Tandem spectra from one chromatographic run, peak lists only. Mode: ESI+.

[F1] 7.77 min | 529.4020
+++ (above 30% of base peak): 529.409 | ++ (5-30%): 462.443, 453.718, 450.386, 449.392, 446.973, 413.245, 380.176, 329.255, 290.084, 289.200, 235.133, 168.104, 89.057

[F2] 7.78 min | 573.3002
+++ (above 30% of base peak): 573.301 | ++ (5-30%): 537.992, 537.004, 469.351, 413.233, 375.330, 365.136, 337.105, 326.759, 318.258, 301.168, 299.142, 277.153, 275.164

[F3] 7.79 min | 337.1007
+++ (above 30% of base peak): 337.105 | ++ (5-30%): 335.230, 326.792, 314.885, 236.117, 196.010, 151.159 | + (below 5%): 335.030, 333.660, 309.218

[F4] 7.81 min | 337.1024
+++ (above 30% of base peak): 337.105 | ++ (5-30%): 335.259, 335.219, 321.207, 319.952, 184.889, 151.098, 129.087

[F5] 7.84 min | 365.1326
+++ (above 30% of base peak): 365.134 | ++ (5-30%): 363.331, 363.255, 268.775, 241.010, 237.060, 197.062, 191.183, 109.101 | + (below 5%): 135.985

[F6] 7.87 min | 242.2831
+++ (above 30% of base peak): 242.281 | ++ (5-30%): 203.073, 180.980, 173.968, 161.951, 90.975

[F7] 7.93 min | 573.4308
+++ (above 30% of base peak): 573.428 | ++ (5-30%): 571.610, 571.419, 570.782, 533.354, 525.801, 409.085, 407.335, 338.105, 268.152, 253.209, 147.119, 127.113, 117.089

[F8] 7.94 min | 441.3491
+++ (above 30% of base peak): 441.355 | ++ (5-30%): 439.496, 439.318, 422.702, 420.265, 399.197, 393.772, 307.162, 218.184, 191.175, 184.894, 163.909, 147.117, 87.033

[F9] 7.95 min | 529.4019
+++ (above 30% of base peak): 529.406 | ++ (5-30%): 527.392, 497.382, 450.386, 449.376, 416.210, 396.365, 372.322, 317.286, 255.796, 255.270, 255.111, 170.012, 107.069

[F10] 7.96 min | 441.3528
+++ (above 30% of base peak): 441.356 | ++ (5-30%): 425.455, 424.449, 389.163, 263.229, 225.175, 199.148, 183.114, 174.992, 162.906, 151.144, 123.110, 107.963, 95.085

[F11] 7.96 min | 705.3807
+++ (above 30% of base peak): 705.384 | ++ (5-30%): 703.463, 617.357, 612.384, 587.441, 585.430, 585.372, 544.413, 491.047, 345.051, 309.130, 264.251, 184.077, 159.093

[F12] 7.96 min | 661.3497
+++ (above 30% of base peak): 661.356 | ++ (5-30%): 621.414, 613.414, 584.399, 563.376, 541.416, 525.346, 505.335, 468.313, 447.291, 390.255, 389.251, 384.943, 293.220

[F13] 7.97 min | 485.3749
+++ (above 30% of base peak): 485.381 | ++ (5-30%): 429.271, 410.767, 347.274, 298.313, 204.022, 193.163, 191.142, 174.161, 117.092, 115.115, 103.062, 101.096, 81.032

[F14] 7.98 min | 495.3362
+++ (above 30% of base peak): 495.341, 485.353, 447.280, 445.291, 384.361, 363.267, 217.012, 174.154, 173.153, 159.007, 117.098, 97.100 | ++ (5-30%): 473.198, 455.234

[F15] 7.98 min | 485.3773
+++ (above 30% of base peak): 485.381 | ++ (5-30%): 465.243, 445.316, 429.279, 369.251, 339.333, 315.150, 233.180, 210.198, 175.158, 175.132, 173.151, 115.110, 115.075

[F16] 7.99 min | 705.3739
+++ (above 30% of base peak): 705.381, 586.443, 585.434 | ++ (5-30%): 682.743, 672.525, 671.704, 626.474, 587.435, 465.235, 365.129, 233.085, 195.057, 184.883, 149.133

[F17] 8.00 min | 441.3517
+++ (above 30% of base peak): 441.351 | ++ (5-30%): 425.178, 424.324, 405.395, 382.173, 361.339, 324.821, 315.789, 257.109, 233.221, 195.010, 185.894, 162.908, 152.100

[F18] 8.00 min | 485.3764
+++ (above 30% of base peak): 485.379 | ++ (5-30%): 483.209, 483.156, 467.354, 462.836, 370.264, 315.079, 251.125, 231.194, 199.133, 173.152, 169.125, 117.087, 116.111

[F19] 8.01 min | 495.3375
+++ (above 30% of base peak): 495.340 | ++ (5-30%): 493.369, 488.353, 447.250, 445.289, 439.334, 370.264, 363.183, 348.279, 179.075, 174.160, 173.153, 131.084, 95.054

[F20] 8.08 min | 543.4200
+++ (above 30% of base peak): 543.425 | ++ (5-30%): 534.316, 496.912, 449.402, 435.138, 430.278, 382.267, 365.141, 260.252, 225.080, 158.125, 142.942, 115.105, 87.047

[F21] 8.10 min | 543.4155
+++ (above 30% of base peak): 541.784, 541.363, 540.422, 538.147, 532.080, 461.280, 447.292, 432.871, 337.104, 320.678, 283.266, 257.102, 254.929, 193.120

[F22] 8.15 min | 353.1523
+++ (above 30% of base peak): 353.157, 331.303 | ++ (5-30%): 351.211, 351.170, 313.288, 313.194, 312.163, 311.280, 271.030, 190.905, 173.150, 115.109, 113.026, 97.102

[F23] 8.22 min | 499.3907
+++ (above 30% of base peak): 499.395 | ++ (5-30%): 494.557, 480.382, 443.347, 327.317, 327.231, 311.185, 281.169, 268.828, 244.137, 210.889, 183.103, 173.158, 160.904

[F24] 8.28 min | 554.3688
+++ (above 30% of base peak): 554.366 | ++ (5-30%): 551.922, 551.347, 535.485, 442.315, 352.806, 344.802, 299.348, 298.343, 254.144, 250.251, 239.220, 177.050, 133.089

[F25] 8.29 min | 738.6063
+++ (above 30% of base peak): 738.612, 736.478, 289.241, 145.123 | ++ (5-30%): 735.537, 604.445, 533.023, 505.332, 454.974, 433.344, 261.110, 173.155, 146.123, 117.088

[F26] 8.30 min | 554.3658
+++ (above 30% of base peak): 552.631, 552.480, 551.626, 531.332, 488.794, 447.318, 421.238, 344.788, 303.248, 299.087, 241.156, 241.103, 159.133, 100.084

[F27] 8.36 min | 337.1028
+++ (above 30% of base peak): 337.101 | ++ (5-30%): 335.184, 321.313, 230.934, 211.131 | + (below 5%): 334.009, 333.852, 193.156

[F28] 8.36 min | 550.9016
+++ (above 30% of base peak): 542.387, 298.345, 173.155, 117.089, 115.113 | ++ (5-30%): 540.006, 506.344, 500.005, 301.219, 289.235, 243.185, 233.175, 231.195, 81.030

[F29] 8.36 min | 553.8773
+++ (above 30% of base peak): 553.882, 115.113 | ++ (5-30%): 552.044, 551.866, 551.629, 551.394, 550.624, 524.578, 284.813, 233.172, 204.999, 175.155, 173.154, 87.045

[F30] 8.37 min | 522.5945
+++ (above 30% of base peak): 522.589 | ++ (5-30%): 389.264, 345.057, 299.352, 299.328, 298.341, 270.323, 225.082, 208.918, 193.123, 175.050, 117.091, 115.113, 97.062

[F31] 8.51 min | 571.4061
+++ (above 30% of base peak): 320.176, 173.155, 117.092 | ++ (5-30%): 445.320, 272.199, 255.159, 233.182, 186.134, 185.132, 175.137, 174.155, 115.113, 101.095, 81.030

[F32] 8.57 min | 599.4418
+++ (above 30% of base peak): 599.450 | ++ (5-30%): 597.776, 597.440, 536.874, 502.690, 463.205, 411.368, 336.777, 233.073, 211.245, 117.094, 117.055, 115.109, 83.085

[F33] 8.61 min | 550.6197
+++ (above 30% of base peak): 550.623 | ++ (5-30%): 548.570, 496.334, 487.118, 362.937, 338.103, 337.139, 337.103, 299.351, 294.165, 280.259, 185.135, 135.081, 103.072

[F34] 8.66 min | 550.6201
+++ (above 30% of base peak): 550.626 | ++ (5-30%): 548.619, 546.896, 507.349, 299.342, 251.049, 227.204, 209.151, 190.902, 171.136, 167.075, 113.130, 95.010, 81.034

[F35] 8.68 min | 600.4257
+++ (above 30% of base peak): 369.263, 255.155, 175.131, 173.154, 117.091, 115.112 | ++ (5-30%): 598.437, 504.365, 485.349, 427.303, 271.216, 174.156, 157.122, 115.079

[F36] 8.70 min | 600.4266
+++ (above 30% of base peak): 387.268, 369.263, 307.249, 289.237, 233.174, 231.192, 185.135, 175.134, 174.159, 173.151, 117.091, 115.112 | ++ (5-30%): 447.297, 243.173

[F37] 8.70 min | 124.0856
+++ (above 30% of base peak): 124.088 | ++ (5-30%): 113.327

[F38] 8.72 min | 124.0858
+++ (above 30% of base peak): 124.086 | ++ (5-30%): 93.076

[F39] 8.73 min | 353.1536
+++ (above 30% of base peak): 351.198, 334.213, 324.204, 318.969, 294.308, 186.993, 175.129

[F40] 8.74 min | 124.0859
+++ (above 30% of base peak): 124.087 | ++ (5-30%): 124.151, 123.951, 123.869, 123.095

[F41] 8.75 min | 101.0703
+++ (above 30% of base peak): 101.072 | ++ (5-30%): 83.085

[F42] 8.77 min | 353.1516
+++ (above 30% of base peak): 353.156 | ++ (5-30%): 351.219, 256.873, 225.140, 184.900, 181.005, 165.120 | + (below 5%): 188.803

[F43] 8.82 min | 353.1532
+++ (above 30% of base peak): 351.199, 351.182, 324.983, 221.118, 191.095, 175.124, 173.148, 162.903, 151.107 | ++ (5-30%): 341.339

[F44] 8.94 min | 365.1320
+++ (above 30% of base peak): 365.133 | ++ (5-30%): 298.804, 198.866

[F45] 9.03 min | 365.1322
+++ (above 30% of base peak): 365.133 | ++ (5-30%): 363.312, 305.210, 243.095, 196.861, 105.028

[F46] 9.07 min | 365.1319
+++ (above 30% of base peak): 365.136 | ++ (5-30%): 363.210, 361.152, 349.202, 349.016, 347.185, 227.083, 196.855, 186.890 | + (below 5%): 323.022, 185.086

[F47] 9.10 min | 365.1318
+++ (above 30% of base peak): 365.136 | ++ (5-30%): 363.206, 363.130, 349.225, 289.288, 223.091, 216.165, 193.140, 142.937, 133.087, 121.101, 102.003, 80.947

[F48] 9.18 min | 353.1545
+++ (above 30% of base peak): 353.159, 351.217 | ++ (5-30%): 351.178, 333.204, 97.104

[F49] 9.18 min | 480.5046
+++ (above 30% of base peak): 478.433, 413.763, 412.209, 285.009, 257.260, 244.223, 228.232, 226.218, 117.098 | ++ (5-30%): 332.879, 313.329, 256.261, 244.259, 227.215

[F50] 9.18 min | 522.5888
+++ (above 30% of base peak): 519.401, 481.509, 426.157, 406.010, 329.215, 308.840, 299.339, 298.343, 296.287, 271.322, 270.306, 190.908, 155.082, 122.109

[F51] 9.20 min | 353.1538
+++ (above 30% of base peak): 353.156, 351.217 | ++ (5-30%): 351.319, 351.253, 351.185, 285.069, 267.117, 226.945, 143.943, 103.076

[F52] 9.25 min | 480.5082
+++ (above 30% of base peak): 463.403, 361.236, 360.029, 298.316, 283.260, 257.258, 256.267, 253.099, 252.877, 208.913, 173.156, 163.063, 157.122, 97.065

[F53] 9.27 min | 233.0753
+++ (above 30% of base peak): 233.076 | ++ (5-30%): 231.119, 217.112, 206.170, 197.118, 161.969

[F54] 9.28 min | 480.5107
+++ (above 30% of base peak): 480.514 | ++ (5-30%): 467.377, 324.219, 315.129, 313.329, 283.189, 283.153, 254.282, 218.932, 190.900, 173.150, 170.961, 117.089, 82.944

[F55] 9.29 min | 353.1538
+++ (above 30% of base peak): 353.158 | ++ (5-30%): 351.380, 351.264, 351.214, 333.205, 233.119, 226.960, 214.065, 175.135, 120.008, 95.084

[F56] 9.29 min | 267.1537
+++ (above 30% of base peak): 267.154 | ++ (5-30%): 209.112, 137.054

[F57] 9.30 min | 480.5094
+++ (above 30% of base peak): 480.513 | ++ (5-30%): 466.345, 465.382, 447.855, 431.813, 347.286, 333.203, 315.193, 310.898, 256.242, 239.089, 219.929, 198.155, 164.134

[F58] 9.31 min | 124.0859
+++ (above 30% of base peak): 124.087 | ++ (5-30%): 124.119, 124.035, 123.967, 123.128, 123.096 | + (below 5%): 124.140

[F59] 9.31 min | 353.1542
+++ (above 30% of base peak): 353.156 | ++ (5-30%): 351.227, 350.978, 303.232, 286.835, 286.083, 285.989, 284.808, 226.952, 174.993, 120.059, 117.092 | + (below 5%): 339.683

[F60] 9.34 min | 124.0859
+++ (above 30% of base peak): 124.088 | ++ (5-30%): 124.033, 123.092 | + (below 5%): 123.839

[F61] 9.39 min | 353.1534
+++ (above 30% of base peak): 353.155, 351.209, 351.194, 350.969, 158.965 | ++ (5-30%): 347.920, 338.253, 334.312, 333.075, 320.262, 254.800, 218.911, 187.037

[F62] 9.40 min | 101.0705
+++ (above 30% of base peak): 101.071 | ++ (5-30%): 101.111

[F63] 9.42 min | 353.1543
+++ (above 30% of base peak): 351.213, 351.129, 103.078, 95.085 | ++ (5-30%): 333.191, 307.152, 215.229, 184.973, 115.120

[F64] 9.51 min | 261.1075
+++ (above 30% of base peak): 261.111 | ++ (5-30%): 259.285, 246.161, 245.886, 189.140, 168.080, 90.981

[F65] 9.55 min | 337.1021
+++ (above 30% of base peak): 337.105 | ++ (5-30%): 335.183, 280.218, 224.107, 212.825, 131.826 | + (below 5%): 335.215, 333.009, 332.856, 319.289, 303.203, 269.926, 190.897, 113.098

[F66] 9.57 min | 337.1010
+++ (above 30% of base peak): 337.105 | ++ (5-30%): 335.221, 335.124, 319.168, 281.138, 123.081, 103.074 | + (below 5%): 320.286, 293.131, 293.005

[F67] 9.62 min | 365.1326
+++ (above 30% of base peak): 365.136 | ++ (5-30%): 363.202, 363.172, 348.299, 310.202, 250.173, 243.098, 208.895, 158.125 | + (below 5%): 363.365, 363.267, 319.182, 309.133, 307.155

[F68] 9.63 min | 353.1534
+++ (above 30% of base peak): 353.157, 351.210 | ++ (5-30%): 340.100, 334.206, 291.133, 216.926, 199.204, 184.883, 90.975, 83.083 | + (below 5%): 216.267

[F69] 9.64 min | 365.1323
+++ (above 30% of base peak): 365.137 | ++ (5-30%): 363.217, 363.173, 350.316, 348.191, 318.183, 307.144, 251.113, 192.966, 177.124, 163.898 | + (below 5%): 309.144, 290.050, 243.099

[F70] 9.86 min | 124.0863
+++ (above 30% of base peak): 124.086 | ++ (5-30%): 105.951

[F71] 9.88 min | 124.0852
+++ (above 30% of base peak): 124.086 | ++ (5-30%): 107.069

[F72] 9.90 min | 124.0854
+++ (above 30% of base peak): 124.087 | ++ (5-30%): 107.065

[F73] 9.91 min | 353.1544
+++ (above 30% of base peak): 353.157, 103.076 | ++ (5-30%): 351.212, 351.175, 333.214, 332.769, 331.300, 283.038, 232.143, 218.054, 217.047, 216.921

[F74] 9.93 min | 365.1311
+++ (above 30% of base peak): 365.137 | ++ (5-30%): 363.225, 361.675, 349.258, 345.158, 309.130, 307.274, 291.157, 280.155, 228.122, 163.005, 102.074, 91.981

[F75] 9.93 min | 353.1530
+++ (above 30% of base peak): 353.156 | ++ (5-30%): 351.219, 351.193, 236.096, 226.957, 218.999, 218.910, 216.920, 150.096, 103.038

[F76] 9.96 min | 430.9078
+++ (above 30% of base peak): 226.950, 158.965 | ++ (5-30%): 428.447, 363.924, 362.922, 362.876, 313.011, 288.919, 264.853, 173.017, 159.963, 92.944, 91.979, 90.977

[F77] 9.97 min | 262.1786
+++ (above 30% of base peak): 262.182 | ++ (5-30%): 220.937, 206.101, 205.127, 192.811, 164.072, 133.864, 118.965

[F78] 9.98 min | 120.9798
+++ (above 30% of base peak): 120.981, 102.971, 84.961 | ++ (5-30%): 119.019, 110.015, 109.015, 103.958, 103.941, 85.961, 84.984

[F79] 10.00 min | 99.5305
+++ (above 30% of base peak): 97.029, 88.022, 79.018 | ++ (5-30%): 96.008, 91.026, 90.952, 89.001, 88.003, 87.002, 78.999, 76.932

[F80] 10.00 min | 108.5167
+++ (above 30% of base peak): 100.958, 100.014, 98.016, 96.004, 89.962, 89.006, 87.011

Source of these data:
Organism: Homo sapiens
Acquired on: maXis
Study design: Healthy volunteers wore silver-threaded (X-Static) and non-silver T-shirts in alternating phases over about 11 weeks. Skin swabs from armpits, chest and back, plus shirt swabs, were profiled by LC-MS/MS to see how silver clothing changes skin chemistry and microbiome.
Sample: time: Week 4; material: skin swab, armpit; clinical group: healthy; method: reverse phase C18, positive ESI, Maxis Impact II
Dataset: Lululemon clothes study
